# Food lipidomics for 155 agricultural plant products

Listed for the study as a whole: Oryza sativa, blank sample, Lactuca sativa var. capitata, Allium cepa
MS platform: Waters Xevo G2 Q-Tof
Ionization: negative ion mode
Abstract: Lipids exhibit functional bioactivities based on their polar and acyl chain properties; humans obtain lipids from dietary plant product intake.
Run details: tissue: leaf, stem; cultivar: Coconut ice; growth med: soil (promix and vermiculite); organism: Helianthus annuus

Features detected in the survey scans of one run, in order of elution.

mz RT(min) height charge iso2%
146.970 12.65 3.3e2 - -
124.053 12.65 2.2e2 - -
150.068 12.65 1.6e2 - -
107.025 12.66 1.7e2 - -
769.420 12.67 4.7e2 - -
692.441 12.67 2.4e2 - -
320.716 12.67 2.2e2 - -
231.925 12.68 1.7e2 - -
137.026 12.69 1.8e2 - -
789.398 12.69 1.7e2 - -
673.482 12.69 4.1e2 - -
148.049 12.69 2.5e2 - -
146.966 12.70 2.7e2 - -
758.489 12.70 1.7e2 - -
144.883 12.71 4.5e2 - -
670.456 12.71 3.5e2 - -
753.431 12.72 3.4e2 - -
135.055 12.72 1.7e2 - -
694.449 12.73 4.9e2 - -
791.427 12.73 2.7e2 - -
756.447 12.73 2.2e2 - -
692.435 12.73 1.8e2 - -
697.484 12.73 5.6e2 - -
124.049 12.74 3.5e2 - -
146.961 12.74 2.0e2 - -
174.956 12.74 1.4e2 - -
180.842 12.74 6.5e2 - -
137.010 12.74 1.9e2 - -
322.718 12.75 3.7e2 - -
324.710 12.75 2.2e2 - -
699.491 12.75 2.3e2 - -
791.414 12.75 3.9e2 - -
793.443 12.76 3.1e2 1 -
813.385 12.77 2.1e2 - -
144.879 12.77 2.5e2 - -
187.940 12.78 2.4e2 - -
698.509 12.78 3.2e2 - -
139.009 12.78 2.1e2 - -
694.455 12.79 5.9e2 - -
100.933 12.80 5.7e2 - -
219.845 12.80 3.6e2 - -
158.972 12.80 3.2e2 - -
146.937 12.80 2.8e2 - -
187.945 12.80 2.6e2 - -
106.041 12.81 2.4e2 - -
769.419 12.83 1.8e2 - -
144.882 12.83 2.7e2 - -
162.841 12.83 1.5e2 - -
124.050 12.83 2.0e2 - -
696.464 12.84 6.3e2 - -
691.442 12.85 3.5e2 - -
698.491 12.85 2.4e2 - -
696.474 12.86 5.8e2 - -
670.470 12.86 2.4e2 - -
148.051 12.86 1.6e2 - -
142.886 12.86 4.4e2 - -
791.390 12.86 1.5e2 - -
174.956 12.87 4.2e2 - -
162.836 12.87 2.4e2 - -
823.409 12.87 1.5e2 - -
158.977 12.87 3.8e2 - -
187.861 12.87 1.6e2 - -
100.936 12.89 3.7e2 - -
137.012 12.89 1.5e2 - -
189.856 12.89 2.2e2 - -
669.454 12.90 6.1e2 - -
123.056 12.90 2.0e2 - -
142.879 12.90 1.5e2 - -
691.442 12.91 3.3e2 - -
692.448 12.91 2.4e2 - -
112.996 12.93 2.4e2 - -
137.007 12.94 2.6e2 - -
210.949 12.94 1.7e2 - -
320.709 12.95 1.7e2 - -
696.475 12.96 3.5e2 - -
694.442 12.96 2.6e2 - -
670.449 12.96 2.5e2 - -
134.036 12.96 1.8e2 - -
106.041 12.97 3.4e2 - -
130.042 12.97 3.4e2 - -
691.433 12.97 4.2e2 - -
188.969 12.98 3.5e2 - -
146.967 12.98 2.6e2 - -
160.845 12.99 2.4e2 - -
100.935 12.99 4.1e2 - -
130.967 13.00 2.7e2 - -
144.879 13.00 2.3e2 - -
324.716 13.00 2.6e2 - -
219.846 13.00 2.4e2 - -
162.840 13.00 2.3e2 - -
188.974 13.01 2.6e2 - -
127.050 13.01 1.7e2 - -
180.921 13.01 2.4e2 - -
304.915 13.02 4.9e2 - -
671.457 13.02 6.1e2 - -
669.449 13.03 3.3e2 - -
162.836 13.03 1.7e2 - -
693.448 13.03 4.1e2 - -
697.479 13.04 2.5e2 - -
210.950 13.05 3.0e2 - -
691.423 13.05 2.9e2 - -
671.465 13.05 6.4e2 - -
169.881 13.06 3.4e2 - -
160.845 13.07 2.3e2 - -
144.885 13.07 3.5e2 - -
180.923 13.08 3.4e2 - -
106.042 13.08 1.6e2 - -
672.469 13.09 2.1e2 - -
180.919 13.09 1.8e2 - -
109.041 13.09 6.8e2 - -
146.968 13.09 2.3e2 - -
132.873 13.09 1.9e2 - -
210.949 13.09 1.9e2 - -
170.871 13.10 1.9e2 - -
696.462 13.11 3.4e2 - -
134.866 13.11 2.8e2 - -
162.842 13.12 3.0e2 - -
106.040 13.12 1.8e2 - -
322.715 13.12 3.8e2 - -
123.054 13.12 1.7e2 - -
130.967 13.12 1.7e2 - -
322.722 13.13 2.9e2 - -
693.441 13.13 4.0e2 - -
182.921 13.14 3.6e2 - -
132.868 13.14 4.6e2 - -
174.958 13.14 6.3e2 - -
341.048 13.15 2.3e2 - -
134.863 13.15 2.2e2 - -
109.044 13.15 4.3e2 - -
304.920 13.15 3.1e2 - -
693.450 13.15 3.0e2 - -
696.467 13.16 1.8e2 - -
182.918 13.16 2.5e2 - -
694.441 13.16 2.5e2 - -
320.717 13.17 2.9e2 - -
226.900 13.17 2.0e2 - -
695.476 13.17 4.0e2 - -
146.963 13.17 2.2e2 - -
134.869 13.18 2.8e2 - -
106.041 13.19 2.9e2 - -
137.011 13.19 1.6e2 - -
189.858 13.19 1.5e2 - -
162.839 13.19 2.9e2 - -
219.847 13.19 1.5e2 - -
130.967 13.20 1.7e2 - -
136.047 13.21 1.9e2 - -
102.950 13.23 2.0e2 - -
146.963 13.23 1.6e2 - -
182.919 13.23 5.3e2 - -
136.862 13.25 1.9e2 - -
276.740 13.25 2.0e2 - -
695.463 13.26 2.9e2 - -
671.465 13.26 2.1e2 - -
142.882 13.26 1.7e2 - -
106.045 13.28 1.5e2 - -
228.978 13.28 5.1e2 - -
162.838 13.28 1.8e2 - -
184.915 13.30 1.7e2 - -
166.905 13.30 1.6e2 - -
322.717 13.30 3.6e2 - -
148.054 13.30 1.6e2 - -
210.950 13.31 3.8e2 - -
137.013 13.32 2.8e2 - -
180.841 13.32 5.5e2 - -
695.460 13.33 2.1e2 - -
210.898 13.33 1.5e2 - -
669.446 13.34 2.0e2 - -
232.767 13.34 2.2e2 - -
144.882 13.35 2.1e2 - -
324.712 13.35 1.6e2 - -
136.861 13.36 4.5e2 - -
132.866 13.36 4.3e2 - -
278.736 13.36 1.6e2 - -
174.959 13.37 2.5e2 - -
276.738 13.37 2.6e2 - -
252.998 13.38 1.5e2 - -
219.848 13.38 2.0e2 - -
203.940 13.38 2.4e2 - -
274.745 13.38 1.6e2 - -
232.765 13.39 2.7e2 - -
276.743 13.39 2.4e2 - -
106.041 13.39 2.1e2 - -
322.712 13.39 3.5e2 - -
178.975 13.40 4.2e2 - -
256.952 13.40 1.5e2 - -
228.982 13.42 3.1e2 - -
178.983 13.42 2.1e2 - -
144.884 13.42 1.5e2 - -
210.949 13.42 2.7e2 - -
134.036 13.43 2.2e2 - -
203.935 13.43 3.5e2 - -
142.881 13.43 1.7e2 - -
180.838 13.43 4.3e2 - -
136.862 13.43 2.8e2 - -
206.972 13.45 1.9e2 - -
184.922 13.45 3.0e2 - -
671.466 13.45 2.3e2 - -
136.866 13.46 3.4e2 - -
178.981 13.46 1.7e2 - -
166.908 13.46 4.2e2 - -
